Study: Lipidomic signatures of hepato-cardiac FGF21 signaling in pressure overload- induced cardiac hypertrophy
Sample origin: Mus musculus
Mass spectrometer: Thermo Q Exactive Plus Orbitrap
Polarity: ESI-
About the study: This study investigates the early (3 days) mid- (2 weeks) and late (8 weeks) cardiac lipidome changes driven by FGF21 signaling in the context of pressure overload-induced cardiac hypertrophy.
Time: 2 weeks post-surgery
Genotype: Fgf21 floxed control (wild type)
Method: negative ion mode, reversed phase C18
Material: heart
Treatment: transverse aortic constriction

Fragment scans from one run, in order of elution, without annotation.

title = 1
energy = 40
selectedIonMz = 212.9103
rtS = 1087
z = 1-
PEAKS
68.9941 ... 3.0 | 108.8979 ... 1.1 | 112.9841 ... 2.7 | 118.9229 ... 100.0 | 144.9899 ... 1.6
152.9946 ... 1.4 | 164.9957 ... 1.6 | 172.9852 ... 1.3 | 173.0016 ... 1.8 | 180.8576 ... 1.9
192.9896 ... 5.1 | 193.0071 ... 1.7 | 197.9910 ... 1.7 | 212.9105 ... 23.5

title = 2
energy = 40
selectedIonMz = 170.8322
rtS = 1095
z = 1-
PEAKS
61.9867 ... 13.7 | 82.9924 ... 3.6 | 92.9942 ... 13.2 | 104.9945 ... 18.4 | 120.9891 ... 4.1
127.0755 ... 4.4 | 130.9937 ... 4.1 | 141.0464 ... 3.1 | 142.9911 ... 11.8 | 170.8322 ... 100.0

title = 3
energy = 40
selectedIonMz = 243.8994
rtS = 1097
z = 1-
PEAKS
61.9868 ... 100.0 | 115.9193 ... 17.3 | 119.9222 ... 1.9 | 151.9126 ... 2.4 | 158.9744 ... 3.2
197.9057 ... 19.0 | 243.8997 ... 22.5

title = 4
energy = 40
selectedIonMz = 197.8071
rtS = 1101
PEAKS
61.9868 ... 7.3 | 160.8411 ... 36.9 | 162.8381 ... 100.0 | 197.8073 ... 51.3

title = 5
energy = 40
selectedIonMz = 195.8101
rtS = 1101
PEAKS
61.9868 ... 3.7 | 158.8458 ... 2.0 | 160.8411 ... 100.0 | 195.8103 ... 41.7

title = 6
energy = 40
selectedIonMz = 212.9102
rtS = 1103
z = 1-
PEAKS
68.9942 ... 3.2 | 102.9276 ... 1.3 | 112.9843 ... 6.1 | 116.9941 ... 1.6 | 118.9228 ... 100.0
126.9903 ... 1.2 | 164.9956 ... 3.1 | 169.1233 ... 1.2 | 173.0012 ... 1.9 | 180.8589 ... 2.0
192.9894 ... 5.5 | 193.0071 ... 1.5 | 197.9927 ... 1.9 | 212.9105 ... 22.6

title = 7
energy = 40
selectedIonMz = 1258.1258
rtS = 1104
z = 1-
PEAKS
183.1017 ... 2.6 | 235.1698 ... 0.6 | 268.1669 ... 0.8 | 303.2332 ... 0.6 | 371.2933 ... 0.7
1258.1252 ... 100.0

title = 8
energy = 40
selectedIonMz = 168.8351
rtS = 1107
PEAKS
60.0602 ... 2.8 | 97.0632 ... 2.5 | 120.9893 ... 4.1 | 123.0807 ... 3.3 | 125.0599 ... 4.8
125.0958 ... 12.3 | 128.9946 ... 4.1 | 134.8649 ... 3.3 | 149.0012 ... 3.3 | 168.8352 ... 100.0

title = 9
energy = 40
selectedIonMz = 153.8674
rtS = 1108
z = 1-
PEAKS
60.0706 ... 1.3 | 107.8471 ... 1.3 | 153.8675 ... 100.0

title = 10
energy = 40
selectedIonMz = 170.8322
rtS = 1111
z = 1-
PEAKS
61.9868 ... 12.8 | 85.0950 ... 3.2 | 92.9942 ... 10.1 | 104.9942 ... 18.7 | 112.8917 ... 2.9
142.9913 ... 13.4 | 170.8324 ... 100.0

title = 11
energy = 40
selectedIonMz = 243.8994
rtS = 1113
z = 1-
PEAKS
61.9868 ... 100.0 | 115.9194 ... 30.1 | 116.9270 ... 1.6 | 119.9222 ... 1.6 | 151.9125 ... 2.4
158.9746 ... 4.7 | 197.9058 ... 19.7 | 217.9003 ... 1.6 | 243.8997 ... 21.5

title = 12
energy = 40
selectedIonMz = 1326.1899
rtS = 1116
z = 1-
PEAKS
183.1011 ... 97.4 | 235.1704 ... 95.4 | 363.0954 ... 87.5 | 554.0509 ... 92.9 | 1159.4302 ... 100.0

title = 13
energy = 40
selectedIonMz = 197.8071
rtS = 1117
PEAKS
61.9868 ... 6.6 | 160.8411 ... 35.0 | 162.8381 ... 100.0 | 197.8074 ... 54.6

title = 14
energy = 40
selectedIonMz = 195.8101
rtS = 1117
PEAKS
61.9868 ... 4.0 | 158.8456 ... 2.1 | 160.8411 ... 100.0 | 195.8103 ... 45.9

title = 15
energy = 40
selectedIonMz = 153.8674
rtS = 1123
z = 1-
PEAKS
57.5809 ... 1.2 | 61.8265 ... 1.2 | 118.8981 ... 1.2 | 153.8675 ... 100.0

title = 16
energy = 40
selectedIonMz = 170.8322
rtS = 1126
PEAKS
61.9867 ... 9.9 | 92.9942 ... 8.1 | 104.9943 ... 13.8 | 120.9888 ... 3.0 | 127.0747 ... 3.4
142.9912 ... 5.4 | 151.0007 ... 2.8 | 170.8323 ... 100.0

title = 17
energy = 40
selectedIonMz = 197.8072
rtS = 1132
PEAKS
61.9868 ... 2.2 | 160.8411 ... 37.2 | 162.8381 ... 100.0 | 197.8073 ... 54.7

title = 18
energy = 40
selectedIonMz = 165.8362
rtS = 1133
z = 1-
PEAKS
66.0080 ... 2.0 | 102.0852 ... 2.3 | 122.0597 ... 3.7 | 153.0585 ... 1.7 | 165.8364 ... 100.0

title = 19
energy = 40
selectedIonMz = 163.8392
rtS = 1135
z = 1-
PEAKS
79.9898 ... 2.1 | 89.9243 ... 3.1 | 98.8672 ... 2.5 | 120.0445 ... 3.1 | 163.8393 ... 100.0

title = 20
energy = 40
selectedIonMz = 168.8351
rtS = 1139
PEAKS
65.9147 ... 0.8 | 92.9941 ... 4.6 | 120.9891 ... 2.9 | 125.0956 ... 2.3 | 128.9946 ... 3.3
148.9840 ... 2.0 | 149.0013 ... 1.3 | 168.8352 ... 100.0

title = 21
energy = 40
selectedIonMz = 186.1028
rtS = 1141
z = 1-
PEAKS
97.9293 ... 4.5 | 99.9243 ... 9.2 | 108.1419 ... 2.8 | 111.8936 ... 3.7 | 115.9193 ... 50.6
116.9939 ... 4.5 | 127.8884 ... 5.4 | 142.8973 ... 6.9 | 158.8916 ... 3.8 | 170.0714 ... 17.0
175.0043 ... 2.9 | 184.0418 ... 5.4 | 186.1028 ... 100.0

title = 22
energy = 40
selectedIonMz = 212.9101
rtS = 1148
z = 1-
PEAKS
68.9940 ... 4.2 | 69.8908 ... 1.3 | 100.8901 ... 1.3 | 102.1159 ... 1.3 | 112.9842 ... 3.9
115.9190 ... 3.8 | 118.9228 ... 100.0 | 144.9888 ... 2.8 | 164.9961 ... 1.5 | 192.9898 ... 3.4
212.9105 ... 26.6

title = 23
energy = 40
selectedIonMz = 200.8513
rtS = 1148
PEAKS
99.9243 ... 100.0 | 100.9245 ... 1.5 | 131.9144 ... 2.0

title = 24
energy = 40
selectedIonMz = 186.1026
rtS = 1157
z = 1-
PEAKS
61.9867 ... 4.4 | 70.0654 ... 3.3 | 78.1108 ... 2.2 | 97.9297 ... 2.1 | 99.9243 ... 26.9
100.9243 ... 4.2 | 101.9225 ... 2.7 | 115.9194 ... 49.0 | 127.8877 ... 3.8 | 142.8972 ... 4.5
145.0757 ... 2.3 | 158.8923 ... 2.6 | 170.0716 ... 20.8 | 186.1028 ... 100.0

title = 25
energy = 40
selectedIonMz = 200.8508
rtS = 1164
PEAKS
99.9243 ... 100.0 | 100.9245 ... 1.4 | 131.9143 ... 2.2

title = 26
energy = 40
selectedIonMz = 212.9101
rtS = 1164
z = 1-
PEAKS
68.9942 ... 4.4 | 92.1280 ... 1.4 | 99.9245 ... 2.8 | 112.9841 ... 3.9 | 116.9945 ... 2.0
118.9228 ... 100.0 | 144.9899 ... 1.6 | 164.9959 ... 2.2 | 192.9905 ... 5.5 | 212.9100 ... 24.1

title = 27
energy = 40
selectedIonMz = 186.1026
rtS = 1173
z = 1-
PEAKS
61.9867 ... 3.9 | 99.9243 ... 12.7 | 100.9444 ... 3.3 | 101.9224 ... 2.0 | 110.8538 ... 1.8
115.9193 ... 35.7 | 127.8876 ... 2.4 | 142.8969 ... 3.5 | 145.0757 ... 4.7 | 158.8918 ... 3.0
170.0715 ... 15.0 | 186.1028 ... 100.0

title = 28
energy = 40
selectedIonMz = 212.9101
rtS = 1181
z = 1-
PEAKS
68.9942 ... 5.8 | 99.9244 ... 2.4 | 112.9842 ... 5.5 | 113.0952 ... 1.9 | 115.9194 ... 1.8
116.9948 ... 3.1 | 118.9228 ... 100.0 | 144.9896 ... 1.6 | 164.9955 ... 3.5 | 192.9905 ... 4.5
212.9104 ... 25.2

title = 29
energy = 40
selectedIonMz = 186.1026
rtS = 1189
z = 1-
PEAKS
61.9867 ... 2.3 | 99.9244 ... 12.2 | 115.9193 ... 19.4 | 127.8875 ... 2.4 | 141.0420 ... 2.0
142.8967 ... 2.7 | 145.0760 ... 3.1 | 158.8923 ... 2.5 | 170.0714 ... 16.8 | 186.1028 ... 100.0

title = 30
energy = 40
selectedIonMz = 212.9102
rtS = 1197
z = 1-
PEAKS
68.9942 ... 4.9 | 99.9245 ... 2.2 | 100.0652 ... 1.8 | 112.9844 ... 2.2 | 116.9946 ... 2.4
118.9229 ... 100.0 | 131.1395 ... 1.6 | 144.9888 ... 1.9 | 149.0007 ... 1.5 | 164.9955 ... 2.6
180.8600 ... 1.7 | 190.0553 ... 1.6 | 192.9905 ... 7.0 | 212.9104 ... 23.8
